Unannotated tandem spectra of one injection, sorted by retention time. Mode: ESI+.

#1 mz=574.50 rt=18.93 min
569.3303 999
571.3333 964
341.3061 914
561.3163 777
553.3969 735
559.3044 631
565.3320 627
559.4711 572
563.3314 477
572.3452 419
555.3607 395
517.3934 381
279.2303 379
553.3162 373

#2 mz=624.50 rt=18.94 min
619.3779 999
610.1794 656
355.0659 464
620.3926 459
612.1810 358
341.3036 353
611.1840 351
605.3445 349
607.3525 326
609.3623 296
621.4109 275
615.4277 246
603.3926 228
583.3260 201

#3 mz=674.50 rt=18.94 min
184.0724 999
665.4370 633
654.4362 470
653.4185 463
663.4227 455
664.4398 448
227.1994 384
661.4059 381
655.4301 379
659.3717 374
429.0857 360
657.3806 354
670.3860 289
662.4144 283

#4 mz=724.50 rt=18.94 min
184.0739 999
703.5704 980
704.5713 487
708.4817 213
705.5551 201
717.5519 185
719.5495 181
718.5546 181
719.3882 177
701.5656 171
709.4434 153
703.4185 147
711.3953 132
712.5139 132

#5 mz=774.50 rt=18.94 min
758.5686 999
184.0729 494
759.5773 487
760.5757 196
756.5522 91
761.5833 59
752.4971 51
185.0743 51
768.5075 45
737.4659 45
770.5258 44
763.4226 42
758.2217 39
760.2119 38

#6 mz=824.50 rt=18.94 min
806.5668 999
820.5267 916
821.5189 607
808.5742 604
807.5657 380
184.0721 312
804.5443 257
822.5209 250
809.5831 239
811.4770 233
805.5471 213
818.5085 209
761.4483 189
807.4556 150

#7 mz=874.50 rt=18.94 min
855.5193 999
851.4858 894
856.5203 492
857.5139 464
851.6026 415
862.6014 404
865.5296 389
861.4930 388
863.6102 344
867.4560 344
854.5546 343
871.5378 329
858.5054 328
862.4565 328

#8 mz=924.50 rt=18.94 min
915.5899 999
902.5179 860
905.4870 765
911.5825 760
904.6955 758
907.5505 708
900.5492 685
752.3322 673
922.5997 668
912.5062 664
908.5098 610
808.2771 600
901.5170 531
812.3065 507

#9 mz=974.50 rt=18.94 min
960.6162 999
966.6221 936
951.5946 862
966.3518 801
958.1492 772
918.1577 719
914.1824 585
965.5137 538
969.5289 535
963.3650 534
964.4245 534
972.7006 505
954.6078 502
616.4382 484

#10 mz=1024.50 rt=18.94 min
1001.6172 999
1003.5690 937
1011.5023 910
1007.6276 741
1013.6068 670
1021.6445 641
1017.5983 606
1006.7569 601
940.1953 581
1020.6541 538
1008.6921 535
990.8637 530
1022.5643 509
1004.6108 467

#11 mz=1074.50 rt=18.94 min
1054.2913 999
1071.4886 899
1057.2871 890
1058.6864 724
1072.5786 661
1062.6445 657
1058.5850 552
1065.3669 550
1058.3536 548
1051.7300 546
1060.6842 519
1051.5789 478
1064.9764 412
1063.5762 412

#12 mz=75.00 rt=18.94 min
59.0498 999
69.0458 184
53.0022 163
61.0337 101
60.0483 80
53.0392 62
55.0539 46
72.0827 45
60.0801 45
70.0648 38
58.0660 35
73.0671 34
72.0460 30

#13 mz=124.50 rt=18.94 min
118.0873 999
58.0661 608
59.0495 345
59.0731 230
73.0651 157
65.0403 149
121.0292 132
119.0879 131
72.0815 122
77.0377 121
109.0066 106
79.0552 96
114.0925 96
55.0543 96

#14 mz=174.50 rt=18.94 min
158.1545 999
149.0228 497
135.0443 322
163.0386 216
107.0486 207
135.0985 198
151.1089 180
73.0637 171
171.1469 171
157.0897 169
170.0957 166
159.1564 156
133.0660 146
162.1139 142

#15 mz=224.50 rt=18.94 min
149.0244 999
205.1583 883
222.1171 345
220.1836 319
217.1106 281
207.1673 245
203.1425 232
73.0660 216
206.1639 210
159.0650 209
195.1349 199
177.0549 195
214.0947 189
219.1801 186

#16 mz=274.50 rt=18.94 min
149.0219 999
150.0243 135
129.0535 103
256.2985 91
185.1146 87
121.0269 66
205.0843 47
259.1915 41
57.0685 41
201.0459 39
270.3109 38
111.0414 36

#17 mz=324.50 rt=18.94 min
240.2681 999
91.0527 553
304.2984 280
241.2741 215
163.0733 190
313.2350 172
147.0790 155
58.0642 138
305.2434 113
311.2507 80
277.2119 74
112.8948 71
317.1106 68
279.2297 68

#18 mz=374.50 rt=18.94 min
163.0749 999
149.0240 571
299.1633 419
199.0727 293
365.2862 293
329.2460 258
351.1968 251
347.2592 242
335.2675 223
331.2535 207
311.2361 204
355.2830 197
305.2456 196
365.1350 173

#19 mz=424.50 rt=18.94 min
85.0291 999
400.3366 668
389.2726 583
419.3187 524
407.2852 495
399.2509 439
421.2324 424
367.2877 380
401.3415 355
408.2842 351
409.2956 345
411.2568 328
377.3075 322
391.2913 319

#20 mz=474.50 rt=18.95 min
459.3222 999
461.3297 935
341.0191 833
457.2905 797
445.3259 790
417.3018 742
445.1212 696
463.3325 630
419.3157 569
429.3323 506
467.2590 497
451.2801 496
401.3087 495
435.3106 487

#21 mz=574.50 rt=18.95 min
569.3108 999
561.2990 970
341.3059 965
565.3305 835
571.3416 632
553.3979 612
563.3293 605
559.4643 579
572.3599 553
557.4506 477
553.3282 466
541.3680 379
517.3839 377
555.3598 362

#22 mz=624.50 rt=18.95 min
610.1884 999
619.3878 941
611.1886 668
355.0690 614
341.3067 582
612.1896 503
621.3920 423
607.3688 422
620.3983 385
583.3208 355
605.3366 320
603.4075 302
616.1765 287
609.3397 257

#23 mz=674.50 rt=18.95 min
184.0730 999
653.4287 511
665.4138 497
661.2970 469
654.4384 443
664.4357 412
659.3866 392
429.0832 372
659.2928 367
651.3630 348
652.4492 340
341.0241 332
661.4057 317
657.3875 281

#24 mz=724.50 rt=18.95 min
703.5748 999
184.0743 970
704.5733 412
717.5491 306
718.5693 252
716.4916 203
720.5010 186
702.4176 184
701.3798 184
721.3934 175
719.4008 172
709.4232 168
706.5002 164
710.4327 161

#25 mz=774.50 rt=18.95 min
758.5659 999
759.5678 491
184.0728 478
760.5735 163
756.5379 77
758.2181 60
185.0747 52
737.4500 50
766.5256 43
759.3992 38
767.5624 37
761.5883 35
752.4769 35
770.4908 34

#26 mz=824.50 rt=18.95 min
806.5722 999
820.5265 777
807.5764 540
808.5848 458
184.0730 357
821.5324 304
811.4783 268
822.5220 245
809.5925 240
818.5124 231
804.5565 218
805.5308 153
807.4471 151
816.5720 145

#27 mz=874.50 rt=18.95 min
855.5078 999
861.4932 524
855.5551 465
866.5214 410
851.4830 406
871.6125 396
856.5024 393
872.4724 384
862.5032 380
864.6049 379
864.4897 366
680.4139 351
863.4645 320
865.5346 306

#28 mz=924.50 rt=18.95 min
922.5861 999
907.2790 861
905.4807 786
908.2376 765
750.3354 760
910.4628 758
906.5247 714
909.6226 657
921.5276 614
901.4840 606
754.3145 578
810.3220 524
922.6778 509
908.4101 505

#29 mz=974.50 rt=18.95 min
971.5465 999
954.5908 940
965.6232 695
951.5172 664
969.4254 555
900.1376 534
959.0193 498
963.5598 498
958.0792 496
692.3353 447
972.8801 444
965.2483 443
952.5097 440
628.1786 402

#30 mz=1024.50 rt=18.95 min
1002.6834 999
1012.9455 743
1018.6000 694
1015.5721 579
1001.5945 541
1019.5724 516
1017.4857 516
1003.5350 514
958.1404 500
1020.6143 434
1016.4769 433
1011.3236 432
1012.5366 400
1007.9043 399

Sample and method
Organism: Homo sapiens
Acquired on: TripleTOF 5600+
This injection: material: serum; method: SWATH positive mode; clinical group: NASH with hepatocellular carcinoma
Study: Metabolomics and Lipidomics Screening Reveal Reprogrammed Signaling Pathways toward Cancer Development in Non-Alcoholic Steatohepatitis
